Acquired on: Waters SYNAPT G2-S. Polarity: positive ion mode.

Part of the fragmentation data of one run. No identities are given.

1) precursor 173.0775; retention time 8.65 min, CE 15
# m/z | Int.
143.0742 | 67
144.0811 | 100
145.0914 | 33
161.0951 | 37

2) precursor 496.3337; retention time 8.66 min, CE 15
# m/z | Int.
105.0687 | 40
133.0864 | 22
158.9656 | 37
165.0884 | 33
169.0952 | 39
182.9078 | 30
202.8593 | 24
225.1262 | 25
227.0278 | 54
244.8839 | 25
252.8732 | 27
286.8934 | 52
315.0708 | 58
317.0777 | 24
322.0767 | 45
339.2519 | 22
401.9723 | 100
458.1741 | 45

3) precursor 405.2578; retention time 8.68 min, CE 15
# m/z | Int.
132.8493 | 2
135.1070 | 2
167.1694 | 2
168.0223 | 2
174.0635 | 2
174.1871 | 2
191.9259 | 3
252.8273 | 2
269.1295 | 2
287.1682 | 2
300.3348 | 2
317.2309 | 2
330.3956 | 3
338.9401 | 3
349.8550 | 2
369.8326 | 2
402.1984 | 2
405.2573 | 100

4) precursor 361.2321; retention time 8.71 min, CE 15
# m/z | Int.
105.0719 | 38
119.0846 | 74
126.9737 | 72
159.9679 | 74
161.0457 | 41
170.9611 | 38
207.1493 | 49
212.8277 | 62
233.8254 | 49
238.0954 | 59
261.1253 | 72
293.1177 | 46
326.8289 | 44
327.8356 | 51
335.1782 | 100
343.1513 | 46
344.8443 | 97
361.2274 | 46

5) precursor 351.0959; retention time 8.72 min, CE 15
# m/z | Int.
145.0728 | 100
163.0844 | 46
182.8936 | 69
184.8345 | 41
199.1162 | 38
254.8654 | 44
281.8201 | 44
308.0812 | 87

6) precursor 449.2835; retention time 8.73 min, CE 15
# m/z | Int.
170.0883 | 14
184.8856 | 15
186.9145 | 14
205.8636 | 21
221.1582 | 15
272.9642 | 23
300.8102 | 28
316.7994 | 21
318.8058 | 15
339.3878 | 15
364.2182 | 25
365.1677 | 20
449.2817 | 100

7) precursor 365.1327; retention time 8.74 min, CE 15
# m/z | Int.
118.0800 | 11
168.1755 | 28
180.1071 | 21
184.8871 | 15
222.9493 | 20
225.0850 | 10
260.1162 | 19
270.1442 | 19
282.8698 | 11
306.8483 | 10
324.1233 | 10
338.1647 | 15
365.1278 | 27
365.1378 | 100

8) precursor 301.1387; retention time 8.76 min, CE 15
# m/z | Int.
109.1417 | 53
128.0575 | 100
132.0764 | 67
174.1079 | 55
175.2008 | 55
176.1445 | 71
181.9945 | 69
200.0147 | 50
219.9581 | 69
223.9339 | 52
237.8742 | 66
254.2351 | 50
261.9101 | 62
265.9935 | 67
272.7548 | 69
283.8036 | 71
291.2886 | 88
295.9286 | 50

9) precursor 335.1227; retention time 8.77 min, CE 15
# m/z | Int.
168.0101 | 32
184.8851 | 40
193.0481 | 52
198.0936 | 28
209.0952 | 38
212.9777 | 43
235.1315 | 43
235.9466 | 45
241.1964 | 55
251.2968 | 23
260.8517 | 22
332.1838 | 31
335.1254 | 100

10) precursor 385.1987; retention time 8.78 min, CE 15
# m/z | Int.
180.9009 | 32
183.0320 | 38
184.8891 | 100
230.1255 | 31
242.8455 | 29
248.8513 | 37
255.1191 | 66
261.0466 | 43
288.9048 | 28
296.3321 | 94
321.1358 | 40
325.3126 | 43
326.8360 | 37
338.1797 | 31
343.1312 | 28
355.8488 | 63
368.3727 | 52
369.7888 | 28

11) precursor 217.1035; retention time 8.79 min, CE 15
# m/z | Int.
109.0093 | 57
134.0938 | 60
135.0669 | 43
142.0668 | 54
146.0708 | 64
147.0925 | 38
160.0868 | 40
171.0903 | 100
183.0518 | 33

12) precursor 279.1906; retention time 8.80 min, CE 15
# m/z | Int.
106.0642 | 37
119.0498 | 17
121.0296 | 30
122.0634 | 22
134.0954 | 95
143.0841 | 22
149.0192 | 35
155.0772 | 31
156.8852 | 20
161.1170 | 30
171.0386 | 50
179.0806 | 17
185.1974 | 21
200.1972 | 26
201.0427 | 97
201.0479 | 100
218.0119 | 17
235.1348 | 21

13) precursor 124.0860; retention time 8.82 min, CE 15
# m/z | Int.
100.0346 | 35
100.9521 | 52
101.0925 | 33
101.8597 | 33
103.0980 | 33
108.1314 | 35
110.0604 | 30
110.8609 | 45
110.9978 | 50
114.9876 | 52
115.1508 | 30
118.1398 | 96
119.9837 | 48
121.0994 | 48
124.0852 | 100

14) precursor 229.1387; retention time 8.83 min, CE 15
# m/z | Int.
105.0440 | 52
107.0603 | 46
117.0596 | 44
125.0234 | 52
144.0781 | 31
144.8993 | 56
148.0868 | 72
149.0750 | 43
153.0619 | 59
161.1116 | 100
171.8389 | 61
178.7863 | 26
188.1237 | 33
202.0692 | 52
214.1146 | 33
217.0944 | 37

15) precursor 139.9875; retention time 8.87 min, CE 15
# m/z | Int.
103.1180 | 100

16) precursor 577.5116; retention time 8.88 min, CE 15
# m/z | Int.
107.9677 | 16
135.1178 | 11
184.8885 | 10
227.0649 | 9
237.1096 | 12
244.8859 | 14
281.2254 | 30
311.0761 | 19
318.8347 | 13
326.8361 | 11
344.8173 | 10
380.4022 | 12
384.7648 | 10
425.7730 | 13
434.2935 | 11
446.7708 | 14
463.7955 | 9
577.5121 | 100

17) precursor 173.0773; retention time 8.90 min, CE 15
# m/z | Int.
101.9884 | 100
120.8802 | 50
120.9577 | 60
123.0870 | 56
124.0875 | 92
127.9519 | 60
133.0452 | 88
133.0754 | 52
140.9973 | 50
141.0989 | 92
148.1715 | 62
153.0124 | 90
154.9385 | 94
158.0971 | 56
159.1150 | 54
161.9505 | 65
166.9194 | 54
170.2196 | 90

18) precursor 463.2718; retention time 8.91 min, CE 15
# m/z | Int.
178.9603 | 45
182.8896 | 29
225.0271 | 76
258.8279 | 37
294.1989 | 34
310.3085 | 65
323.1169 | 48
327.2248 | 38
333.8431 | 48
341.0849 | 30
344.8091 | 38
346.8048 | 33
347.2431 | 55
429.2674 | 34
433.4283 | 30
452.4472 | 33
454.7505 | 43
463.2709 | 100

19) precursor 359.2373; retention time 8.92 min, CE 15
# m/z | Int.
155.0418 | 5
169.1047 | 4
194.1150 | 4
200.8603 | 5
222.9016 | 4
231.1456 | 3
257.1255 | 4
302.1094 | 6
327.3380 | 4
349.0846 | 4
359.2377 | 100

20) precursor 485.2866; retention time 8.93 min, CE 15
# m/z | Int.
148.9312 | 25
184.8905 | 32
189.1232 | 28
206.9416 | 18
287.1466 | 14
311.2929 | 14
322.8630 | 42
323.8629 | 17
326.9586 | 19
345.1641 | 15
346.2415 | 17
371.0146 | 21
395.3073 | 17
409.6974 | 20
420.7548 | 14
448.7719 | 21
472.4927 | 21
485.2896 | 100

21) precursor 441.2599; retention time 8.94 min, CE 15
# m/z | Int.
100.0242 | 41
134.9953 | 86
156.9362 | 55
161.0966 | 67
243.1209 | 100
285.8440 | 39
306.8425 | 55
331.1054 | 71
331.1132 | 51
347.0084 | 88
355.0536 | 41
359.2924 | 67
368.9928 | 49
384.1252 | 45
385.1770 | 75
388.8637 | 75
425.2472 | 39
441.2605 | 49

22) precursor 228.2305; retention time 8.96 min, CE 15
# m/z | Int.
104.0960 | 44
106.8478 | 51
106.9370 | 53
106.9488 | 44
111.0911 | 51
120.1178 | 56
133.9012 | 64
146.0706 | 52
151.1047 | 58
151.1371 | 45
154.0468 | 49
166.1747 | 64
173.0703 | 85
200.9950 | 62
203.1021 | 58
222.2425 | 48
224.9622 | 48
228.2341 | 100

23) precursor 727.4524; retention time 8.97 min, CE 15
# m/z | Int.
215.0894 | 5
306.3272 | 2
346.2436 | 2
384.6563 | 4
411.2726 | 4
420.8514 | 2
504.0471 | 2
507.2776 | 2
552.8716 | 2
558.7627 | 3
565.8961 | 3
641.3351 | 3
641.3549 | 3
661.3569 | 4
670.4218 | 5
671.3935 | 3
710.4357 | 3
727.4537 | 100

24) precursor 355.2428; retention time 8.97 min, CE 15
# m/z | Int.
184.0808 | 70
184.8871 | 41
188.9934 | 100
199.9761 | 49
200.0055 | 49
222.9060 | 49
280.9836 | 41
300.1720 | 65
310.1901 | 38
314.9218 | 41
325.2101 | 59
355.2459 | 70

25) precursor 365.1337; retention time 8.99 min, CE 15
# m/z | Int.
161.1325 | 30
162.9422 | 94
176.2294 | 92
192.8349 | 32
199.0883 | 51
201.1353 | 34
222.9066 | 30
236.0802 | 40
243.1272 | 40
264.8539 | 30
267.1066 | 60
276.2709 | 68
305.8519 | 64
320.0060 | 79
327.1947 | 60
365.1341 | 100

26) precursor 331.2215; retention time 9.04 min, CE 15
# m/z | Int.
109.0282 | 24
115.9008 | 22
119.9407 | 21
126.8592 | 22
151.0001 | 25
161.1582 | 21
165.1508 | 27
169.1093 | 24
174.8268 | 21
184.0362 | 24
224.2540 | 27
227.9361 | 22
271.1023 | 25
290.1841 | 21
300.3413 | 24
314.1798 | 24
326.6622 | 27
331.2224 | 100

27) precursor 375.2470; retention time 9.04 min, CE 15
# m/z | Int.
150.8886 | 6
188.1153 | 8
216.2273 | 4
222.9077 | 4
224.9061 | 4
230.1379 | 5
251.8492 | 4
259.7742 | 4
261.0830 | 3
269.8463 | 5
278.9042 | 5
288.1224 | 3
321.1398 | 4
323.9344 | 6
336.1903 | 3
361.1423 | 4
369.3244 | 6
375.2477 | 100

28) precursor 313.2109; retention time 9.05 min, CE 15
# m/z | Int.
165.1003 | 100
176.1181 | 56
178.9616 | 36
199.1077 | 41
230.1387 | 51
231.0574 | 38
251.1466 | 62
255.1597 | 95
273.1808 | 64
288.3545 | 51
293.9191 | 74
313.2112 | 51

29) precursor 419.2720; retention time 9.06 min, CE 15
# m/z | Int.
125.8708 | 8
145.9625 | 6
158.0673 | 10
171.0788 | 7
194.9591 | 7
222.9094 | 7
234.0873 | 6
240.0125 | 6
265.8641 | 6
297.0241 | 7
302.1027 | 16
314.9435 | 8
322.8536 | 8
352.8712 | 6
355.1406 | 7
355.7141 | 13
404.8121 | 9
419.2721 | 100

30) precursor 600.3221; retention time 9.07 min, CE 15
# m/z | Int.
120.9494 | 48
255.8314 | 29
265.2512 | 100
301.9845 | 30
321.8020 | 29
322.8651 | 39
363.7607 | 30
397.9709 | 35
398.1147 | 38
418.8519 | 38
429.7693 | 51
461.4110 | 46
474.9223 | 34
498.5912 | 46
529.2969 | 32
536.3142 | 43
568.4848 | 65
600.3254 | 58

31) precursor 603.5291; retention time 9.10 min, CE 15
# m/z | Int.
111.0796 | 13
111.1183 | 8
131.0851 | 7
173.0167 | 9
286.8064 | 8
286.8505 | 7
324.8585 | 12
461.3202 | 9
462.1258 | 9
465.1899 | 12
506.3784 | 7
553.3727 | 11
562.5762 | 11
572.7469 | 12
573.0085 | 9
576.3198 | 7
603.5237 | 100
603.5379 | 57

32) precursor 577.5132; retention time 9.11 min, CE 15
# m/z | Int.
102.0658 | 12
109.0999 | 9
118.9979 | 10
155.0672 | 18
189.1646 | 12
222.9018 | 21
265.2518 | 16
376.1544 | 12
392.3144 | 9
420.3472 | 10
470.7162 | 9
474.9428 | 9
512.3264 | 13
514.3215 | 10
569.6188 | 10
572.8722 | 9
577.5064 | 30
577.5166 | 100

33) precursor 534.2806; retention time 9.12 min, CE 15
# m/z | Int.
153.8846 | 19
194.0840 | 21
209.0314 | 28
222.0801 | 20
243.1157 | 26
250.9686 | 22
264.1855 | 22
265.0207 | 69
270.3121 | 19
281.0510 | 87
312.8806 | 21
319.7254 | 30
332.8115 | 17
346.7907 | 25
397.2867 | 20
415.0337 | 100
471.3188 | 37
519.7267 | 23

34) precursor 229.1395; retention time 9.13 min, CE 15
# m/z | Int.
148.0842 | 18
149.0833 | 31
152.0438 | 27
152.0601 | 40
157.0636 | 15
160.0868 | 26
172.0836 | 41
186.1295 | 43
188.0809 | 17
189.1033 | 16
190.1325 | 16
205.1734 | 16
213.1090 | 67
216.1450 | 16
221.1724 | 35
229.1375 | 100

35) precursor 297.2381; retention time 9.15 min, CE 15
# m/z | Int.
102.0065 | 54
105.1377 | 55
112.9509 | 85
129.9176 | 81
132.8232 | 74
133.1384 | 54
148.0976 | 75
158.1113 | 53
159.0806 | 50
164.0719 | 51
164.8083 | 55
216.8995 | 55
230.0672 | 62
238.2942 | 50
252.2986 | 64
256.2498 | 50
281.8311 | 55
297.2388 | 100

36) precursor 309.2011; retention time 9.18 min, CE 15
# m/z | Int.
144.0533 | 55
156.0760 | 47
184.8883 | 55
189.1118 | 41
227.8726 | 82
244.8888 | 37
250.1617 | 29
255.1163 | 29
309.2032 | 100

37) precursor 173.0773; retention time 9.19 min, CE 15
# m/z | Int.
109.0747 | 76
132.0813 | 100
144.0826 | 66
157.0896 | 71
158.0553 | 52

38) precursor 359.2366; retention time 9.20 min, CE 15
# m/z | Int.
119.0851 | 3
140.1043 | 3
143.0755 | 2
184.8852 | 4
184.8911 | 2
222.9064 | 6
284.1575 | 3
313.0543 | 2
343.8350 | 3
359.2380 | 100

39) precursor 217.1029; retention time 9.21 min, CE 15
# m/z | Int.
109.1007 | 69
122.0827 | 73
128.0597 | 61
135.0544 | 64
135.0900 | 97
136.0202 | 52
143.0767 | 94
150.1126 | 100
152.0610 | 64
174.0652 | 58
204.0811 | 79
217.1056 | 97

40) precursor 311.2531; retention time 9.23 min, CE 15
# m/z | Int.
106.0721 | 58
115.9234 | 43
127.9340 | 41
149.9606 | 40
168.9669 | 44
169.8803 | 45
185.0606 | 43
191.0819 | 46
199.9435 | 38
228.2394 | 43
228.8230 | 46
262.0942 | 48
268.7358 | 52
275.2753 | 49
286.7336 | 46
305.6672 | 56
305.8973 | 59
311.2507 | 100

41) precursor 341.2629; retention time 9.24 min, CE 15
# m/z | Int.
140.0679 | 5
169.1405 | 8
170.0926 | 5
171.0034 | 9
184.8911 | 6
189.8484 | 6
268.0587 | 6
271.1511 | 5
280.2593 | 8
281.7504 | 12
284.8736 | 8
307.0916 | 8
309.2151 | 5
316.0458 | 6
322.1903 | 11
326.8400 | 6
329.0564 | 6
341.2615 | 100

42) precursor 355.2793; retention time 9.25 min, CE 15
# m/z | Int.
149.0892 | 5
162.0604 | 4
164.9221 | 10
173.1001 | 14
185.0880 | 5
197.0768 | 6
206.7988 | 5
210.8429 | 5
213.1224 | 4
224.0609 | 4
228.1721 | 6
236.1648 | 5
258.1372 | 5
259.3141 | 4
267.1768 | 4
287.0132 | 5
289.0349 | 4
355.2785 | 100

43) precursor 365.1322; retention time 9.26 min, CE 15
# m/z | Int.
107.0850 | 20
112.0481 | 17
123.1177 | 34
125.0569 | 20
128.9494 | 17
194.9650 | 24
199.1194 | 15
227.0263 | 16
251.1578 | 29
309.2787 | 18
323.9778 | 24
324.3184 | 53
326.9882 | 19
343.7996 | 17
349.1185 | 16
359.4330 | 16
365.1360 | 100

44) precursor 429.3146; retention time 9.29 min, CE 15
# m/z | Int.
170.1349 | 1
176.0363 | 1
225.7496 | 1
244.8688 | 1
255.8402 | 1
277.3377 | 1
314.8855 | 1
320.3296 | 1
429.3141 | 100

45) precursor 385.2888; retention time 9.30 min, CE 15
# m/z | Int.
184.8853 | 1
242.8051 | 1
338.2944 | 1
357.8604 | 1
369.2758 | 1
385.2891 | 100

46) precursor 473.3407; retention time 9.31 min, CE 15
# m/z | Int.
128.9529 | 3
135.0004 | 3
186.9060 | 3
242.9764 | 2
278.8817 | 2
298.8987 | 5
313.0178 | 3
326.8681 | 3
347.7979 | 3
365.2692 | 3
392.9294 | 4
408.3976 | 4
415.2325 | 4
433.3216 | 6
442.2430 | 3
457.2141 | 3
462.0320 | 4
473.3409 | 100

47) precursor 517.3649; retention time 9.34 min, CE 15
# m/z | Int.
132.9849 | 10
149.0433 | 8
185.8934 | 15
222.9066 | 10
223.0290 | 8
244.9995 | 13
245.1149 | 14
268.8413 | 8
304.8551 | 11
342.0107 | 10
344.8500 | 12
355.2791 | 10
375.8806 | 11
382.8319 | 13
486.4839 | 14
517.3648 | 100

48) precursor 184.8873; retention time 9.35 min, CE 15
# m/z | Int.
105.0506 | 53
115.0520 | 89
146.0859 | 89
155.0835 | 100
158.0979 | 39
171.1019 | 44

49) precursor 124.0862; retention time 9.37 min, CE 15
# m/z | Int.
104.1247 | 100
115.9531 | 39
117.0245 | 80
120.1115 | 33

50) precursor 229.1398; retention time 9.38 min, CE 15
# m/z | Int.
132.0799 | 100
135.1356 | 44
143.9894 | 65
146.0800 | 29
147.0798 | 44
147.0912 | 44
150.1292 | 65
158.0952 | 38
170.0798 | 50
175.0877 | 42
186.1312 | 87
189.1059 | 92
189.1132 | 95
190.1344 | 42
194.9009 | 37
215.1009 | 67

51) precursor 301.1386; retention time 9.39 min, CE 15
# m/z | Int.
149.1084 | 33
191.9682 | 28
197.1111 | 100
205.9220 | 54
212.2384 | 42
245.1310 | 30
289.2282 | 32

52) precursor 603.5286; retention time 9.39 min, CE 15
# m/z | Int.
222.9051 | 9
246.2256 | 6
273.1774 | 6
284.9034 | 21
294.0198 | 6
354.2088 | 8
407.3958 | 17
462.1897 | 6
467.9601 | 7
479.7400 | 7
495.3996 | 8
516.8311 | 6
522.8358 | 9
534.5087 | 7
541.9114 | 9
544.7027 | 8
556.6992 | 10
603.5295 | 100

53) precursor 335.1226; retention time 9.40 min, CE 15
# m/z | Int.
133.1005 | 66
154.1207 | 100
172.0741 | 46
181.0793 | 30
184.8853 | 56
199.1060 | 46
226.1564 | 50
259.1373 | 36
266.1851 | 54
267.0287 | 30
282.2191 | 48
297.2347 | 34

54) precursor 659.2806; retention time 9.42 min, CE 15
# m/z | Int.
158.0443 | 8
222.9464 | 6
338.9378 | 7
345.1448 | 6
391.3210 | 6
403.3059 | 6
411.3456 | 11
412.8815 | 8
421.1272 | 12
432.4181 | 8
451.3453 | 8
467.1291 | 6
507.8767 | 6
546.3876 | 6
587.8572 | 6
602.5264 | 6
613.7571 | 6
659.2775 | 100

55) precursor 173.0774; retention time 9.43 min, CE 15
# m/z | Int.
125.1689 | 33
135.0899 | 100
144.0791 | 52
145.0873 | 35
152.8882 | 77
157.0896 | 35

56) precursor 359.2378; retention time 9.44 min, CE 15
# m/z | Int.
117.0690 | 5
158.9610 | 7
224.0305 | 2
246.2266 | 3
307.1505 | 2
326.8326 | 1
326.8386 | 5
344.8445 | 2
345.2519 | 3
352.1285 | 3
354.8025 | 4
356.8896 | 4
359.2374 | 100

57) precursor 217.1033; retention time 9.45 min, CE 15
# m/z | Int.
131.0598 | 40
136.0214 | 83
143.0741 | 74
145.0662 | 43
146.0905 | 49
149.0779 | 51
159.0925 | 54
159.1006 | 86
161.1088 | 74
175.0755 | 60
175.0956 | 100
175.1160 | 91
177.0475 | 60
177.1114 | 77
186.0641 | 57
189.1007 | 40
200.0635 | 89
217.1046 | 43

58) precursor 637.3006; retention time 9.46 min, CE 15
# m/z | Int.
184.8897 | 33
261.0752 | 41
268.8468 | 35
283.2584 | 33
285.7043 | 65
289.0241 | 100
291.0934 | 45
297.2739 | 53
311.8133 | 98
313.1184 | 45
344.8486 | 41
386.8578 | 35
430.1605 | 35
459.2776 | 39
525.1805 | 33
537.4879 | 45
542.7721 | 39
619.3704 | 43

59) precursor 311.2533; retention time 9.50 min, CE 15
# m/z | Int.
110.0654 | 16
119.8736 | 8
124.9098 | 8
125.0134 | 10
127.0489 | 8
159.9793 | 12
175.0408 | 9
198.1153 | 11
203.0919 | 17
226.8628 | 18
231.8622 | 9
237.7328 | 9
240.0595 | 8
242.0045 | 8
289.0573 | 13
297.3727 | 9
311.2502 | 100
311.2574 | 99

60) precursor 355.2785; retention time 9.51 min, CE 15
# m/z | Int.
106.9513 | 2
138.0500 | 2
148.0845 | 2
175.0230 | 2
186.0908 | 6
190.9546 | 2
206.9030 | 2
227.1212 | 2
234.1307 | 2
242.1507 | 2
254.2492 | 4
260.1551 | 2
289.1130 | 3
313.3778 | 3
319.2585 | 2
338.2309 | 3
345.8867 | 2
355.2808 | 100

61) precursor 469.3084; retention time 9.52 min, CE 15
# m/z | Int.
158.0471 | 6
163.0036 | 9
185.0159 | 6
189.0466 | 4
200.8599 | 9
227.1949 | 6
235.0931 | 5
322.8990 | 7
323.0089 | 4
325.2015 | 6
345.2357 | 7
348.0963 | 9
379.1673 | 9
411.1132 | 4
411.3469 | 4
425.2499 | 6
429.1934 | 6
469.3073 | 100

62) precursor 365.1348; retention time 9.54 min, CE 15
# m/z | Int.
139.1084 | 100
166.0762 | 77
184.8823 | 58
184.9743 | 60
254.2822 | 29
282.2212 | 71
299.1940 | 33
308.0140 | 44
321.1986 | 54
348.1782 | 67
365.1324 | 56

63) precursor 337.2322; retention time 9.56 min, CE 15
# m/z | Int.
102.0724 | 19
119.8401 | 19
119.8954 | 25
137.8370 | 30
165.0779 | 21
177.9495 | 30
200.1230 | 24
200.8644 | 22
216.8398 | 23
226.1093 | 45
244.1593 | 24
275.9419 | 19
278.1240 | 20
296.1454 | 19
320.1468 | 22
322.8459 | 26
324.9880 | 43
337.2307 | 100

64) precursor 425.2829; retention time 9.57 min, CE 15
# m/z | Int.
130.8410 | 5
220.9987 | 5
247.0712 | 6
251.0916 | 3
298.7462 | 5
315.1203 | 3
330.0018 | 5
340.3501 | 4
341.2343 | 4
343.8367 | 3
355.3099 | 4
355.7840 | 8
367.7026 | 5
411.3013 | 4
413.8078 | 11
418.2749 | 5
419.6732 | 3
425.2826 | 100

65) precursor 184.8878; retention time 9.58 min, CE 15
# m/z | Int.
104.0517 | 100
147.0785 | 41
155.0623 | 78

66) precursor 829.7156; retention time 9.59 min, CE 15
# m/z | Int.
313.6641 | 4
405.8076 | 3
473.0664 | 4
477.8304 | 3
518.8452 | 3
551.4934 | 7
552.5012 | 3
573.4678 | 10
573.4882 | 6
574.4852 | 6
587.4921 | 3
607.8643 | 3
653.8972 | 3
657.8091 | 3
715.4967 | 4
825.9840 | 4
826.3919 | 4
829.7162 | 100

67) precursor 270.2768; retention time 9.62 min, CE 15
# m/z | Int.
147.8171 | 39
164.1744 | 49
184.0779 | 48
187.0402 | 42
189.9929 | 34
196.1115 | 46
218.1850 | 100
224.2252 | 34
227.1013 | 49
228.1763 | 43
230.1256 | 52
237.9587 | 75
238.2518 | 40
243.9373 | 70
251.8884 | 34
252.0064 | 43
267.9429 | 34
270.2795 | 79

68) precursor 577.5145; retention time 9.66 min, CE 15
# m/z | Int.
121.1019 | 28
129.0708 | 38
137.1323 | 22
197.0797 | 22
265.2561 | 35
281.0496 | 25
307.0571 | 34
363.1750 | 57
371.2299 | 27
409.2289 | 31
441.3268 | 27
450.2836 | 54
452.9944 | 64
457.3087 | 38
461.9096 | 27
496.2769 | 24
536.2328 | 22
577.5161 | 100

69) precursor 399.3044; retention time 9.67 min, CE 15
# m/z | Int.
215.1453 | 32
255.1246 | 38
269.1402 | 43
283.2543 | 100
285.1284 | 43
302.2469 | 43
308.1880 | 43
333.1264 | 40
344.8417 | 43
369.6698 | 40
399.3015 | 85

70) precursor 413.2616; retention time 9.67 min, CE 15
# m/z | Int.
142.9378 | 41
202.1905 | 100
206.1252 | 61
311.8514 | 54
315.1346 | 48
337.3181 | 41
346.2480 | 70
353.1021 | 46
360.2570 | 33
374.2744 | 35
413.2640 | 100

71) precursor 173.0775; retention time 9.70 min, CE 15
# m/z | Int.
132.0676 | 35
134.0714 | 100
154.0013 | 52
158.0993 | 60
158.8593 | 70
159.1053 | 35
160.0883 | 35

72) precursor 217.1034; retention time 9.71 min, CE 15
# m/z | Int.
115.0582 | 65
132.1028 | 30
136.0980 | 80
143.0725 | 25
147.0807 | 30
156.0806 | 27
174.1256 | 50
175.0929 | 28
177.0853 | 38
179.1504 | 32
217.1027 | 100

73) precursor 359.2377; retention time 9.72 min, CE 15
# m/z | Int.
135.0542 | 5
222.1010 | 8
237.2440 | 5
268.3021 | 7
290.9928 | 4
302.8570 | 3
319.1458 | 7
342.1621 | 8
344.2983 | 5
357.2325 | 7
359.2349 | 100
359.2431 | 68

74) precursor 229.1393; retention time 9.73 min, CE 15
# m/z | Int.
110.0788 | 16
123.0943 | 62
128.0195 | 38
131.0610 | 29
132.0668 | 18
134.0631 | 16
135.1026 | 29
142.0656 | 31
146.0927 | 18
171.0925 | 24
172.0898 | 33
173.0400 | 61
173.0662 | 18
173.0800 | 16
180.1541 | 45
184.8853 | 34
188.0788 | 36
229.1401 | 100
